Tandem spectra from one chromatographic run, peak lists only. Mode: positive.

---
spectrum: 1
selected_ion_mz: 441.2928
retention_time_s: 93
mass: [116.070, 158.964, 175.034, 200.141, 213.123, 287.043, 288.046, 305.051, 305.085, 309.085, 313.072, 315.157, 327.039, 327.090, 330.104, 330.139, 373.145, 441.297]
intensity: [7, 14, 31, 11, 41, 32, 10, 24, 10, 12, 7, 8, 15, 6, 8, 22, 16, 100]

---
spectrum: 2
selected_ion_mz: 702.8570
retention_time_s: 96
mass: [158.963, 171.076, 175.034, 226.951, 243.023, 249.060, 264.133, 283.103, 298.111, 311.008, 362.927, 370.095, 395.020, 411.178, 430.915, 441.297, 442.117, 442.298]
intensity: [45, 8, 84, 100, 15, 13, 13, 13, 12, 34, 14, 10, 9, 10, 12, 36, 16, 29]

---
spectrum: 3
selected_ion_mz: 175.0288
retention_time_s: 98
mass: [95.049, 97.065, 98.096, 101.001, 115.053, 121.074, 122.057, 122.090, 127.054, 128.060, 130.065, 134.094, 145.090, 151.086, 159.089, 162.089, 167.070, 171.095]
intensity: [9, 8, 33, 100, 21, 10, 16, 11, 11, 18, 24, 12, 12, 13, 9, 9, 8, 16]

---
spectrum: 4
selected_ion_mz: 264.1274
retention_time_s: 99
mass: [95.058, 96.043, 97.967, 98.059, 103.020, 107.048, 108.051, 110.071, 113.070, 116.069, 119.048, 120.046, 120.079, 130.084, 136.074, 154.073, 155.080, 261.124]
intensity: [8, 7, 5, 50, 28, 100, 11, 5, 11, 17, 11, 6, 8, 20, 54, 26, 11, 9]

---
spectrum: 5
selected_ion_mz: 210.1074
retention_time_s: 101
mass: [98.060, 103.053, 105.069, 107.049, 113.106, 115.053, 117.055, 120.080, 125.070, 128.061, 129.069, 130.073, 131.048, 132.080, 133.064, 138.126, 150.092, 155.059]
intensity: [33, 25, 49, 22, 11, 46, 15, 21, 9, 35, 45, 10, 9, 89, 100, 11, 75, 18]

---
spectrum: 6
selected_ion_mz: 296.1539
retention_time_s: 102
mass: [95.059, 110.070, 110.096, 120.079, 136.062, 136.085, 153.100, 166.047, 219.159, 220.088, 221.171, 234.121, 235.108, 251.137, 252.132, 253.135, 278.147, 296.158]
intensity: [5, 4, 2, 2, 18, 2, 3, 2, 6, 3, 2, 3, 2, 3, 24, 3, 12, 100]

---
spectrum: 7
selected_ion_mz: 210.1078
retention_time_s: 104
mass: [98.059, 103.053, 105.069, 107.050, 113.107, 115.054, 117.056, 120.080, 128.062, 129.069, 132.080, 133.064, 134.068, 141.101, 150.090, 151.094, 154.073, 192.102]
intensity: [10, 8, 48, 5, 7, 33, 6, 13, 12, 31, 60, 100, 11, 5, 55, 6, 5, 6]

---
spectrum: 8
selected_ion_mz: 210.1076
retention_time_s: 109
mass: [103.053, 105.069, 106.073, 107.048, 113.106, 114.090, 115.054, 117.057, 120.080, 128.061, 129.069, 130.068, 132.080, 133.064, 134.068, 150.091, 151.095, 157.065]
intensity: [16, 43, 7, 6, 5, 6, 23, 12, 19, 17, 46, 5, 82, 100, 13, 80, 9, 5]

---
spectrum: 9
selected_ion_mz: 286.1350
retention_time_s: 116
mass: [98.058, 111.054, 116.070, 117.075, 120.080, 121.083, 129.101, 141.101, 143.118, 173.092, 183.149, 191.084, 192.089, 193.096, 211.143, 220.088, 221.091, 226.253]
intensity: [6, 5, 100, 5, 12, 12, 11, 13, 7, 31, 4, 4, 10, 14, 7, 6, 14, 4]

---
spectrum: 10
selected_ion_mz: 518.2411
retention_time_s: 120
mass: [105.065, 116.070, 136.076, 189.087, 200.055, 203.066, 215.139, 245.186, 261.124, 262.125, 286.103, 304.114, 357.176, 375.186, 385.171, 386.174, 403.182, 518.239]
intensity: [14, 27, 17, 8, 8, 12, 17, 15, 100, 10, 50, 25, 15, 18, 28, 8, 18, 9]

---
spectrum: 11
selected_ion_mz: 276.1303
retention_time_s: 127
mass: [98.059, 103.053, 115.053, 120.080, 121.083, 126.054, 186.091, 191.086, 192.094, 197.127, 202.078, 203.086, 204.092, 205.100, 219.081, 220.089, 231.113, 259.108]
intensity: [1, 9, 1, 100, 8, 4, 5, 9, 13, 2, 3, 5, 2, 2, 2, 17, 11, 3]

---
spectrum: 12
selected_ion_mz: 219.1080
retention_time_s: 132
mass: [115.054, 117.056, 118.064, 128.061, 129.069, 130.065, 132.080, 143.072, 144.081, 146.060, 146.097, 156.080, 157.086, 158.096, 184.076, 191.085, 192.092, 202.086]
intensity: [18, 94, 59, 24, 47, 58, 26, 35, 21, 45, 13, 100, 19, 26, 16, 42, 14, 18]

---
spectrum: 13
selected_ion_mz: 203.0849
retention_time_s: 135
mass: [115.053, 116.060, 117.057, 118.064, 120.080, 128.061, 129.069, 130.065, 132.081, 142.064, 143.072, 146.059, 154.065, 155.060, 156.080, 157.087, 158.096, 184.077]
intensity: [18, 6, 100, 74, 7, 46, 65, 47, 12, 8, 33, 23, 9, 9, 57, 12, 10, 8]

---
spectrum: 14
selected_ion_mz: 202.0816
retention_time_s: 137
mass: [115.053, 117.056, 118.064, 119.068, 128.061, 129.069, 130.065, 132.044, 132.080, 142.065, 143.072, 146.060, 154.065, 155.072, 156.080, 157.086, 158.097, 184.076]
intensity: [17, 100, 73, 7, 37, 61, 40, 6, 16, 9, 33, 25, 11, 13, 57, 13, 13, 11]

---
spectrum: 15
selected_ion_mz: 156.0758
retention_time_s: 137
mass: [96.046, 102.046, 106.991, 115.054, 116.060, 117.056, 127.054, 128.062, 129.069, 130.065, 131.068, 138.090, 142.066, 143.072, 144.081, 145.065, 154.067, 156.080]
intensity: [10, 13, 13, 27, 18, 88, 26, 100, 52, 46, 14, 11, 23, 87, 14, 11, 47, 18]

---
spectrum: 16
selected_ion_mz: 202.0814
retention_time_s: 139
mass: [115.054, 117.057, 118.064, 119.068, 128.061, 129.069, 130.065, 132.044, 132.080, 142.065, 143.073, 146.060, 154.066, 155.071, 156.080, 157.087, 158.097, 184.076]
intensity: [16, 100, 78, 6, 37, 56, 43, 5, 12, 12, 40, 25, 9, 10, 69, 16, 12, 12]

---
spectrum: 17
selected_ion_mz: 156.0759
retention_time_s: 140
mass: [103.054, 109.073, 115.054, 116.051, 116.976, 117.057, 118.061, 127.053, 128.061, 129.043, 129.068, 130.063, 131.066, 140.049, 142.067, 143.072, 144.078, 154.065]
intensity: [11, 8, 25, 7, 6, 33, 14, 17, 100, 6, 34, 41, 6, 10, 8, 85, 13, 21]

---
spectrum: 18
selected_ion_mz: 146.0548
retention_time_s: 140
mass: [95.050, 103.053, 104.056, 104.956, 105.069, 106.064, 115.054, 115.971, 116.060, 117.057, 118.064, 119.067, 128.061, 130.064, 131.073, 132.077, 143.072, 144.080]
intensity: [15, 57, 21, 16, 22, 56, 91, 10, 14, 100, 39, 12, 44, 54, 52, 19, 14, 43]

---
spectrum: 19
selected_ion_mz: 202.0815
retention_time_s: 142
mass: [115.053, 117.056, 118.064, 119.067, 128.061, 129.069, 130.065, 132.080, 142.064, 143.073, 146.059, 154.065, 155.061, 155.072, 156.080, 157.086, 158.095, 184.075]
intensity: [18, 100, 79, 7, 45, 62, 40, 15, 9, 36, 28, 8, 7, 9, 76, 14, 12, 10]

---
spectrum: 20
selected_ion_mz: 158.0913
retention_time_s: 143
mass: [100.941, 102.044, 103.055, 115.054, 116.060, 117.057, 118.064, 127.053, 128.062, 129.069, 130.067, 140.049, 142.064, 143.072, 144.077, 154.065, 155.065, 156.082]
intensity: [7, 9, 8, 25, 15, 56, 13, 27, 92, 62, 20, 14, 15, 100, 16, 32, 16, 11]

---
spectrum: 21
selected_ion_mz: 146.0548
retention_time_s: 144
mass: [103.052, 105.044, 106.064, 115.054, 117.056, 117.070, 118.062, 118.083, 128.061, 130.065, 130.967, 131.046, 131.073, 133.924, 142.066, 143.070, 144.080, 146.055]
intensity: [35, 19, 49, 36, 70, 23, 24, 8, 28, 100, 9, 12, 49, 9, 15, 56, 60, 9]

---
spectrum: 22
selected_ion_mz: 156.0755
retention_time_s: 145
mass: [97.045, 100.992, 101.037, 102.044, 103.053, 114.045, 115.053, 116.060, 116.975, 117.056, 126.045, 127.053, 128.062, 129.069, 130.065, 141.072, 143.072, 154.065]
intensity: [10, 9, 12, 13, 12, 19, 21, 15, 9, 83, 14, 21, 100, 44, 71, 10, 91, 44]

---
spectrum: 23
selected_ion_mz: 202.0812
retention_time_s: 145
mass: [103.053, 115.053, 117.056, 118.064, 120.079, 128.061, 129.069, 130.065, 132.080, 142.065, 143.072, 146.059, 154.066, 155.061, 156.080, 157.087, 158.096, 184.076]
intensity: [7, 18, 100, 69, 8, 38, 61, 40, 13, 15, 33, 21, 11, 10, 65, 17, 13, 10]

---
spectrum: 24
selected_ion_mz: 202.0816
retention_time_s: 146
mass: [103.053, 115.053, 117.057, 118.064, 120.080, 128.061, 129.069, 130.065, 132.080, 142.064, 143.072, 146.060, 154.066, 155.071, 156.080, 157.087, 158.095, 184.076]
intensity: [7, 18, 100, 65, 10, 46, 66, 39, 14, 14, 35, 24, 13, 8, 72, 17, 15, 11]

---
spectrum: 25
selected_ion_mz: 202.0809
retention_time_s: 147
mass: [103.053, 115.053, 117.057, 118.064, 120.080, 128.061, 129.069, 130.065, 132.080, 142.064, 143.072, 146.060, 154.065, 155.072, 156.080, 157.086, 158.096, 184.076]
intensity: [11, 18, 100, 76, 10, 37, 75, 44, 16, 13, 44, 28, 13, 13, 78, 20, 13, 10]

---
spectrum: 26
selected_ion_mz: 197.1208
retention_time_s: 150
mass: [98.059, 100.075, 115.054, 117.056, 118.064, 124.111, 128.061, 129.069, 130.064, 132.080, 141.138, 143.072, 146.059, 153.066, 154.073, 155.077, 156.081, 169.133]
intensity: [76, 33, 11, 55, 44, 63, 23, 27, 23, 12, 19, 19, 13, 13, 100, 11, 42, 34]

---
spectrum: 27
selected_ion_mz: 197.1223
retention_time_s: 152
mass: [98.059, 100.075, 115.053, 117.057, 118.064, 124.111, 128.061, 129.069, 130.065, 137.071, 141.138, 143.073, 146.060, 153.066, 154.073, 155.077, 156.081, 169.134]
intensity: [78, 35, 9, 45, 35, 59, 20, 28, 21, 8, 19, 21, 12, 16, 100, 11, 40, 40]

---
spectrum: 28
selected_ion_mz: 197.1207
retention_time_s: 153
mass: [98.059, 100.074, 115.054, 117.056, 118.064, 124.111, 128.061, 129.069, 130.064, 141.138, 143.073, 146.060, 153.065, 154.073, 155.075, 156.080, 158.096, 169.133]
intensity: [79, 41, 10, 54, 35, 59, 23, 30, 19, 21, 16, 16, 21, 100, 9, 36, 9, 43]

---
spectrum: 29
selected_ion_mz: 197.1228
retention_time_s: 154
mass: [98.059, 100.075, 115.054, 117.056, 118.064, 124.111, 128.061, 129.069, 130.064, 137.070, 141.138, 143.072, 146.059, 153.066, 154.073, 155.076, 156.080, 169.134]
intensity: [73, 40, 8, 46, 35, 61, 27, 30, 22, 8, 20, 15, 14, 18, 100, 9, 37, 44]

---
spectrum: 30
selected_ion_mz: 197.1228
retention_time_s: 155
mass: [98.059, 100.075, 117.057, 118.064, 124.111, 128.061, 129.069, 130.065, 132.080, 137.070, 141.138, 143.072, 146.060, 153.065, 154.073, 155.077, 156.081, 169.133]
intensity: [80, 37, 49, 25, 63, 19, 31, 21, 9, 8, 19, 18, 12, 16, 100, 10, 37, 47]

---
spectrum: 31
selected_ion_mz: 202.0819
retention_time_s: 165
mass: [115.053, 117.056, 118.064, 119.068, 127.053, 128.061, 129.069, 130.065, 132.044, 132.080, 142.064, 143.072, 146.059, 154.066, 156.080, 157.087, 158.096, 184.075]
intensity: [20, 100, 75, 7, 6, 44, 67, 48, 6, 14, 14, 34, 17, 15, 67, 16, 11, 7]

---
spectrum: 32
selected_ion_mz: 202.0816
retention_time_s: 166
mass: [115.054, 117.056, 118.064, 119.067, 128.061, 129.069, 130.065, 131.068, 132.080, 142.064, 143.072, 146.059, 154.065, 155.069, 156.080, 157.087, 158.096, 184.076]
intensity: [18, 100, 76, 7, 45, 61, 43, 6, 14, 15, 42, 24, 13, 9, 72, 18, 10, 9]

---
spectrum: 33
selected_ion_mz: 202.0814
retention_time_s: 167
mass: [115.053, 117.056, 118.064, 119.068, 127.053, 128.061, 129.069, 130.065, 132.043, 132.080, 142.064, 143.072, 146.059, 154.064, 156.080, 157.087, 158.096, 184.076]
intensity: [19, 100, 79, 6, 5, 42, 67, 44, 6, 17, 15, 38, 26, 9, 71, 16, 13, 8]

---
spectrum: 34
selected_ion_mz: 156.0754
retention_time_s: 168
mass: [102.045, 103.053, 106.991, 114.046, 115.053, 116.061, 116.977, 117.056, 118.061, 127.053, 128.061, 129.069, 130.065, 141.057, 142.067, 143.073, 144.077, 154.066]
intensity: [7, 14, 5, 7, 33, 9, 14, 51, 8, 16, 100, 51, 48, 8, 7, 65, 10, 29]

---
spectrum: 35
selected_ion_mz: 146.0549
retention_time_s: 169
mass: [99.999, 103.053, 105.043, 106.064, 115.053, 116.050, 116.063, 117.058, 118.063, 128.061, 130.045, 130.065, 131.046, 131.071, 132.076, 142.064, 143.069, 144.081]
intensity: [5, 47, 6, 32, 26, 13, 10, 66, 21, 24, 5, 100, 8, 33, 5, 7, 7, 13]

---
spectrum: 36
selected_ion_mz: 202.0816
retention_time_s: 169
mass: [115.053, 117.057, 118.064, 119.068, 128.061, 129.069, 130.065, 131.070, 132.080, 142.064, 143.072, 146.059, 154.065, 155.062, 156.080, 157.087, 158.096, 184.075]
intensity: [15, 100, 74, 7, 40, 61, 43, 5, 12, 15, 37, 21, 11, 9, 66, 16, 13, 8]

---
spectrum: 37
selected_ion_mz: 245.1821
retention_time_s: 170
mass: [96.080, 98.060, 103.053, 110.070, 114.996, 120.080, 121.085, 123.005, 126.095, 129.101, 130.065, 130.085, 131.066, 147.115, 154.074, 155.078, 159.090, 175.085]
intensity: [17, 18, 31, 38, 14, 82, 14, 21, 19, 15, 100, 25, 16, 15, 18, 19, 15, 16]

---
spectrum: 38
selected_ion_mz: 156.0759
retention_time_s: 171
mass: [103.053, 105.043, 106.990, 113.962, 115.054, 116.061, 117.057, 118.061, 126.047, 127.052, 128.062, 129.069, 130.064, 131.068, 142.064, 143.072, 144.075, 154.064]
intensity: [9, 4, 5, 5, 29, 10, 55, 12, 8, 16, 100, 50, 35, 6, 19, 72, 15, 29]

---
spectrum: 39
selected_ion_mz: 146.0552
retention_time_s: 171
mass: [103.054, 105.044, 106.065, 115.053, 116.049, 117.056, 118.064, 128.049, 128.062, 129.056, 129.067, 130.065, 131.071, 133.073, 134.918, 142.062, 143.073, 144.080]
intensity: [37, 12, 60, 50, 12, 83, 75, 22, 34, 12, 13, 100, 97, 8, 10, 18, 40, 29]

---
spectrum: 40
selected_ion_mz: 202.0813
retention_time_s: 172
mass: [115.053, 116.061, 117.056, 118.064, 119.067, 128.061, 129.069, 130.065, 132.080, 142.065, 143.072, 146.060, 154.065, 155.063, 156.080, 157.087, 158.097, 184.076]
intensity: [19, 6, 100, 78, 5, 41, 68, 44, 11, 15, 42, 28, 11, 6, 73, 14, 12, 10]

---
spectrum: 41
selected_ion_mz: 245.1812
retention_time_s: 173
mass: [98.056, 103.053, 105.068, 110.071, 114.090, 120.080, 121.084, 123.006, 128.048, 129.066, 129.102, 130.064, 130.086, 132.078, 132.100, 154.072, 197.129, 202.078]
intensity: [10, 22, 16, 10, 16, 61, 14, 12, 12, 27, 19, 100, 14, 12, 12, 27, 28, 10]

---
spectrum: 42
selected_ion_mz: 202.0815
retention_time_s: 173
mass: [115.053, 117.056, 118.064, 119.067, 128.061, 129.069, 130.065, 132.044, 132.080, 142.065, 143.072, 146.060, 154.065, 155.062, 156.080, 157.086, 158.096, 184.076]
intensity: [16, 100, 80, 6, 40, 71, 41, 7, 13, 13, 40, 24, 11, 10, 74, 14, 12, 11]

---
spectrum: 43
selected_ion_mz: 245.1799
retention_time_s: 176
mass: [98.059, 99.079, 103.052, 105.070, 114.091, 116.069, 120.081, 123.003, 126.079, 129.065, 129.103, 130.064, 130.086, 131.067, 132.081, 154.072, 157.075, 197.129]
intensity: [12, 9, 17, 7, 14, 7, 37, 9, 8, 40, 10, 100, 15, 7, 10, 17, 8, 27]

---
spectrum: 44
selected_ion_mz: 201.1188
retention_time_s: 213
mass: [98.058, 110.072, 114.044, 116.974, 117.934, 118.065, 124.112, 124.967, 128.091, 128.949, 139.999, 142.066, 152.059, 154.073, 155.059, 156.079, 158.122, 186.077]
intensity: [70, 70, 41, 100, 62, 58, 51, 42, 41, 56, 41, 41, 62, 68, 75, 63, 41, 42]

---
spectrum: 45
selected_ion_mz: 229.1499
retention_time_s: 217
mass: [95.059, 103.053, 107.048, 115.052, 116.070, 124.966, 125.071, 129.103, 131.048, 137.069, 143.073, 152.069, 153.102, 153.137, 158.096, 181.097, 183.091, 229.154]
intensity: [19, 58, 25, 18, 18, 23, 53, 15, 24, 18, 18, 22, 27, 14, 30, 100, 18, 21]

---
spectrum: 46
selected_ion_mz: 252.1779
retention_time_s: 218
mass: [95.060, 120.080, 121.075, 122.083, 123.053, 123.092, 133.074, 148.086, 149.071, 149.107, 150.078, 151.086, 152.089, 177.103, 193.134, 194.136, 235.157, 252.182]
intensity: [3, 7, 13, 11, 9, 7, 4, 3, 10, 6, 14, 28, 4, 8, 100, 15, 3, 6]

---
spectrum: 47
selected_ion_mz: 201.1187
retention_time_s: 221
mass: [98.058, 102.035, 103.053, 106.063, 120.079, 124.109, 128.061, 131.047, 142.039, 144.030, 146.060, 154.074, 155.062, 160.047, 172.107, 189.071, 191.081, 197.131]
intensity: [100, 23, 41, 24, 24, 48, 42, 32, 27, 20, 35, 33, 30, 25, 20, 24, 23, 19]

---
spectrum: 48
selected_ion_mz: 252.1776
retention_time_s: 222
mass: [110.070, 120.079, 121.075, 122.083, 123.055, 123.091, 149.070, 149.106, 150.078, 151.085, 175.122, 177.102, 191.118, 193.134, 194.137, 235.157, 237.124, 252.182]
intensity: [2, 6, 9, 7, 5, 5, 9, 3, 14, 35, 3, 12, 4, 100, 12, 3, 2, 3]

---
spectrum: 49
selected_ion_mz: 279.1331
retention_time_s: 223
mass: [103.020, 115.054, 116.069, 120.080, 129.101, 142.040, 190.077, 191.086, 192.093, 193.097, 202.078, 203.085, 204.093, 205.100, 219.081, 220.088, 221.092, 235.112]
intensity: [6, 9, 5, 23, 12, 5, 5, 43, 80, 11, 19, 28, 14, 12, 8, 100, 15, 11]

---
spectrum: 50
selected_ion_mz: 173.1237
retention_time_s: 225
mass: [96.079, 103.053, 103.925, 105.044, 106.998, 107.073, 115.057, 116.005, 116.975, 117.071, 127.055, 128.049, 128.062, 129.043, 129.071, 133.046, 144.078, 170.096]
intensity: [36, 58, 25, 32, 41, 37, 33, 45, 35, 26, 26, 41, 100, 27, 25, 32, 26, 28]

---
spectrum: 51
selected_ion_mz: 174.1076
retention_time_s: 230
mass: [101.002, 105.071, 107.000, 107.050, 111.095, 115.054, 117.070, 118.065, 121.077, 128.063, 128.106, 130.064, 130.966, 132.045, 132.081, 132.100, 155.063, 157.066]
intensity: [22, 19, 26, 22, 17, 36, 30, 23, 16, 44, 100, 44, 18, 17, 18, 77, 25, 22]

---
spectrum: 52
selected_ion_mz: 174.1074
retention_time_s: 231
mass: [101.003, 104.049, 105.015, 106.998, 107.083, 107.997, 116.998, 117.065, 118.065, 127.057, 128.060, 128.106, 129.110, 132.101, 134.955, 144.991, 156.032, 169.086]
intensity: [48, 23, 15, 13, 13, 18, 16, 21, 31, 15, 30, 100, 13, 64, 17, 13, 15, 16]

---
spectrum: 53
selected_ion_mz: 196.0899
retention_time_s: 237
mass: [98.059, 107.048, 108.079, 115.054, 117.057, 123.092, 127.053, 128.061, 129.069, 136.112, 150.092, 154.066, 155.070, 156.080, 164.107, 181.076, 182.084, 183.087]
intensity: [7, 7, 7, 6, 6, 7, 9, 53, 56, 5, 8, 42, 17, 15, 9, 46, 100, 11]

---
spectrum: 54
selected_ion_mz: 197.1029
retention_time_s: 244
mass: [98.059, 103.053, 115.053, 121.075, 122.083, 123.090, 127.055, 128.061, 129.069, 130.073, 140.050, 149.107, 154.065, 155.070, 156.081, 181.076, 182.084, 183.088]
intensity: [8, 6, 5, 6, 9, 9, 7, 40, 54, 13, 5, 13, 46, 20, 15, 33, 100, 12]

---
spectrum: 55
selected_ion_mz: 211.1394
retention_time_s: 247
mass: [98.059, 99.062, 110.059, 112.026, 113.070, 114.090, 125.069, 126.077, 127.086, 137.070, 138.127, 139.130, 153.065, 154.073, 155.078, 155.154, 183.149, 194.117]
intensity: [69, 5, 4, 5, 4, 30, 3, 4, 6, 5, 46, 5, 16, 100, 9, 15, 35, 4]

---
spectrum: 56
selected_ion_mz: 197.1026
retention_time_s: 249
mass: [98.059, 103.053, 117.058, 120.080, 121.075, 122.083, 123.091, 127.055, 128.061, 129.068, 149.107, 154.066, 155.071, 156.080, 164.108, 181.076, 182.083, 183.087]
intensity: [6, 8, 8, 11, 6, 10, 18, 11, 43, 60, 31, 36, 17, 22, 7, 35, 100, 16]

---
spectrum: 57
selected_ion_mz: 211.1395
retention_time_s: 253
mass: [98.059, 99.062, 110.059, 112.026, 113.069, 114.090, 125.070, 126.078, 127.085, 137.071, 138.127, 139.131, 153.065, 154.073, 155.078, 155.154, 183.149, 184.153]
intensity: [66, 4, 3, 5, 4, 32, 3, 4, 8, 7, 47, 5, 17, 100, 9, 19, 34, 5]

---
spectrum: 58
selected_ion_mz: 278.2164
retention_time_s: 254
mass: [105.032, 114.090, 115.053, 116.069, 120.080, 142.087, 190.078, 191.086, 192.093, 193.096, 202.078, 203.086, 204.092, 205.100, 219.081, 220.088, 221.092, 235.111]
intensity: [9, 31, 6, 6, 7, 10, 7, 63, 98, 15, 20, 28, 14, 16, 9, 100, 14, 8]

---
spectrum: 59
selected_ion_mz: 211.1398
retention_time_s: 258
mass: [95.072, 96.080, 98.059, 110.059, 114.090, 115.094, 126.078, 127.085, 137.070, 138.127, 139.130, 153.065, 154.073, 155.077, 155.154, 166.122, 183.149, 194.118]
intensity: [4, 4, 33, 9, 100, 8, 4, 9, 4, 50, 5, 9, 46, 4, 7, 13, 28, 10]

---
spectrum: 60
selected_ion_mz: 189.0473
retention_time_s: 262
mass: [100.933, 103.053, 105.069, 107.048, 108.079, 109.991, 115.052, 121.064, 121.087, 123.090, 135.046, 140.049, 144.045, 148.112, 150.089, 163.087, 164.107, 176.107]
intensity: [18, 15, 17, 28, 20, 19, 33, 16, 16, 16, 20, 27, 16, 19, 36, 100, 76, 22]

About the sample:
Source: Photorhabdus or Xenorhabdus
Instrument: impact
Study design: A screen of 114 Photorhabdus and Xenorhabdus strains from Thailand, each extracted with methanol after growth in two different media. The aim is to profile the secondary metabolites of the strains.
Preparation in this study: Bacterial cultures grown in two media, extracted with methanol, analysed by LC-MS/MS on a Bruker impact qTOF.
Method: Bruker impact qTOF LC-MS/MS
Extract: methanol
Material: bacterial culture extract
Dataset: PhotoXeno Thai screen
Repository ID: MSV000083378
